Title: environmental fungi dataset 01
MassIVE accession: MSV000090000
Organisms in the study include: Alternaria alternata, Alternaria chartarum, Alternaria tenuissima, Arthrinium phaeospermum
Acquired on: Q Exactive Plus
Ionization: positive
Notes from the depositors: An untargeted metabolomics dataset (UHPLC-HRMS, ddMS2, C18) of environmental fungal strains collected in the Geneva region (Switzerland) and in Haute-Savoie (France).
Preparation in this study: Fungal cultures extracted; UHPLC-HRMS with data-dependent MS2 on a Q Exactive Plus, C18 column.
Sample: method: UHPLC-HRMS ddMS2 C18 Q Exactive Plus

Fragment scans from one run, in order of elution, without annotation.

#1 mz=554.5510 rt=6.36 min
554.5510|100
311.2948|24
298.3106|10
288.2889|1
283.2633|8
270.2791|27
102.0916|6
88.0764|7
85.1019|3
71.0863|4
70.0659|10
57.0707|9
55.0550|1

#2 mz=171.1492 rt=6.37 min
171.1493|100
93.0580|4
89.0716|63
83.0862|13
72.0451|60
55.0552|8

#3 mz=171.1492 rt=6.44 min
171.1492|100
89.0715|64
83.0862|14
72.0451|60
55.0551|9

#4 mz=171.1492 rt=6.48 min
171.1492|100
93.0579|3
89.0716|61
83.0862|13
72.0452|50
55.0552|9

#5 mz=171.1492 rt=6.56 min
171.1492|100
94.0613|3
93.0577|4
89.0716|59
83.0862|12
72.0451|58
55.0551|8

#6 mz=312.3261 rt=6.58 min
312.3273|39
99.1174|6
94.0010|4
85.1020|67
71.0863|100
65.9746|24
65.9708|10
57.0708|99

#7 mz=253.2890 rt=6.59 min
85.1019|54
71.0863|89
65.7943|16
57.0707|100

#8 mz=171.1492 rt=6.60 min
171.1491|100
93.0576|4
89.0715|59
83.0862|14
72.0451|55
55.0551|9

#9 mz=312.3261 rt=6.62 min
312.3259|38
99.1171|7
85.1019|65
71.0863|86
60.9615|5
57.0707|100
50.0128|5

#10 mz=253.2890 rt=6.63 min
85.1018|57
71.0863|84
57.0707|100

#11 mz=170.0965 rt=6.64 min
170.0964|100
153.0700|1
146.9613|3
128.9507|3
93.0579|20
92.0500|12
65.0394|1

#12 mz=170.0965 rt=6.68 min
170.0964|100
153.0701|1
146.9612|2
128.9510|3
93.0579|22
92.0500|13
65.0394|1
55.9351|1

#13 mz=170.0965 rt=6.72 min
170.0964|100
153.0698|1
146.9615|2
128.9510|3
93.0578|19
92.0500|13
65.0393|1

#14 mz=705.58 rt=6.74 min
705.5803|100
333.3326|2
268.2599|2
262.2171|2
232.1331|2
136.1785|2
100.1127|11
91.0579|2

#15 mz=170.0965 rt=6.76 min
170.0964|100
153.0700|1
146.9613|2
128.9509|3
93.0578|22
92.0500|13
65.0393|1

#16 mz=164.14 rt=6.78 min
164.1434|100
149.1201|4
135.1042|8
131.9743|20
113.9640|28
108.9586|1
90.9483|10
72.9378|16

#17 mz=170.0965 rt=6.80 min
170.0964|100
153.0697|1
146.9615|3
128.9509|4
93.0579|19
92.0501|13
65.0395|1

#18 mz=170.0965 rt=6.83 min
170.0964|100
146.9613|3
128.9509|3
93.0578|20
92.0500|13
65.0394|1

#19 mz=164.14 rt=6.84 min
164.1435|100
154.9902|2
149.1201|5
135.1043|9
131.9744|19
113.9641|31
99.9484|1
90.9483|9
72.9379|17
55.9351|1

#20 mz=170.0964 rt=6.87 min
170.0965|100
153.0703|1
146.9615|3
128.9509|3
93.0579|22
92.0501|13
65.0393|1

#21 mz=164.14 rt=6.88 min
164.1435|100
154.9902|2
149.1200|5
135.1044|11
131.9744|18
113.9640|29
108.9586|1
90.9483|9
72.9379|15
55.9352|1

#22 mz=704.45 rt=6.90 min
704.4455|100
403.3824|1
295.9281|1
250.1398|2
232.1304|11
218.9883|2
182.1535|2
141.0528|1
106.8675|1
100.1126|23
83.0498|2

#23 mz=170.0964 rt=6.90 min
170.0964|100
153.0698|1
146.9615|3
128.9510|3
93.0578|20
92.0500|12
65.0393|1

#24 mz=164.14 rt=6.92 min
164.1435|100
154.9902|2
149.1202|5
145.9904|1
135.1044|10
131.9743|19
127.9796|1
113.9640|29
108.9586|2
99.9482|1
90.9483|9
72.9379|13

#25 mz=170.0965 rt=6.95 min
170.0965|100
153.0698|1
146.9614|2
128.9508|3
93.0579|22
92.0500|14
65.0393|1

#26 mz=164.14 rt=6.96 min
164.1435|100
154.9905|2
149.1202|4
145.9898|1
135.1043|10
131.9743|17
113.9640|27
108.9586|1
90.9483|7
72.9379|13

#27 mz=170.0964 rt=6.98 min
170.0964|100
153.0699|1
146.9613|3
128.9510|3
93.0578|20
92.0501|12
65.0394|1

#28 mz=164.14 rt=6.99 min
164.1435|100
154.9899|1
149.1201|4
145.9896|1
135.1043|9
131.9743|15
113.9640|23
99.9483|1
90.9482|7
72.9379|12

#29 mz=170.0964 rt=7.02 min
170.0964|100
153.0695|1
146.9614|2
128.9508|2
93.0578|20
92.0500|13
65.0393|1

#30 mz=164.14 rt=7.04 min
164.1435|100
149.1201|5
135.1043|8
131.9743|13
113.9640|22
108.9585|1
99.9485|1
90.9483|5
72.9379|11

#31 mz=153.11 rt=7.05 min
153.1136|5
140.9755|7
135.9700|12
129.9794|7
118.9676|6
117.9599|30
112.0872|6
112.0183|21
111.9688|12
101.0112|9
100.0146|16
98.0077|67
97.0102|15
96.0101|7
89.0025|100
88.9530|5
88.0048|14
79.9974|7
70.9426|10

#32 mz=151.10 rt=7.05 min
151.0982|24
136.1076|30
131.9746|21
113.9641|31
111.0797|12
94.0124|13
89.0603|6
87.0047|100
77.9995|6

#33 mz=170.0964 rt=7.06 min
170.0964|100
153.0697|1
146.9614|2
128.9509|2
93.0578|22
92.0500|13
65.0394|1

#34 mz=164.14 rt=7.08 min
164.1435|100
154.9903|1
149.1201|4
145.9901|1
135.1044|8
131.9744|12
113.9640|20
108.9586|1
90.9482|5
72.9379|9
55.9352|1

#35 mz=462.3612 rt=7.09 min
445.3353|81
413.3079|19
193.0537|13
175.0422|21
143.0163|100
119.0161|4
115.0217|21
89.0061|14
55.0187|72

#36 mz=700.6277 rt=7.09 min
683.5997|100
683.4680|19
413.3074|14
228.1594|8
211.1518|7
210.1490|29
200.1654|4
143.0163|73
115.0214|15
101.1156|5
100.1126|49
89.0062|49
55.0187|82

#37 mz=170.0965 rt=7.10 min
170.0965|100
153.0705|1
146.9614|2
128.9511|2
93.0579|20
92.0501|13
65.0394|1

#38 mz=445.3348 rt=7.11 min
445.3349|17
413.3083|26
193.0530|19
175.0424|33
143.0162|100
115.0215|17
89.0061|14
55.0187|70

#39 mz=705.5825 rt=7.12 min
705.5809|100
695.6666|2
193.2271|1
171.8162|1
119.1179|2
107.0340|2
100.1128|2

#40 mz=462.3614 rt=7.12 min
445.3348|74
413.3074|23
193.0529|12
175.0422|22
143.0163|100
115.0216|20
89.0061|15
66.0245|8
55.0187|64

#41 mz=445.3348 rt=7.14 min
445.3346|21
413.3086|35
193.0530|27
175.0425|41
143.0163|100
115.0215|17
89.0062|13
55.0187|73

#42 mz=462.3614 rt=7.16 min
445.3347|98
413.3085|25
193.0525|12
175.0425|22
143.0163|100
115.0214|22
89.0061|12
55.0187|75

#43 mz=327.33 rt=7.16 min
158.9643|11
145.1224|100
90.9770|5
85.1019|36
71.0864|61
57.0708|68

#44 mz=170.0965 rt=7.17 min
170.0965|100
153.0699|1
146.9614|2
128.9509|2
93.0579|22
92.0501|14
65.0394|1

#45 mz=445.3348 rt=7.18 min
445.3354|18
413.3087|29
193.0530|17
175.0424|34
143.0163|100
115.0216|21
89.0062|14
55.0187|73

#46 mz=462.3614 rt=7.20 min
445.3349|89
413.3084|24
193.0526|15
175.0424|24
143.0162|100
115.0215|16
89.0062|15
55.0187|83

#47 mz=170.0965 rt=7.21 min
170.0966|100
153.0699|1
146.9618|2
128.9511|2
93.0579|21
92.0501|14
65.0393|1

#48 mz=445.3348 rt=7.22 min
445.3344|18
413.3080|26
193.0530|20
175.0424|33
143.0162|100
115.0216|19
89.0061|13
55.0187|77

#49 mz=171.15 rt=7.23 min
171.1491|100
94.0611|8
93.0582|5
93.0533|5
92.0501|5
89.0716|52
83.0862|13
72.0451|51
55.0551|8

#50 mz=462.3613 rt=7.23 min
445.3347|70
413.3081|22
193.0526|13
175.0424|21
143.0162|100
119.0165|5
115.0214|20
89.0062|15
55.0187|86

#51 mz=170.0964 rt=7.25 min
170.0965|100
153.0701|1
146.9611|1
128.9510|1
93.0579|21
92.0501|13
65.0394|1
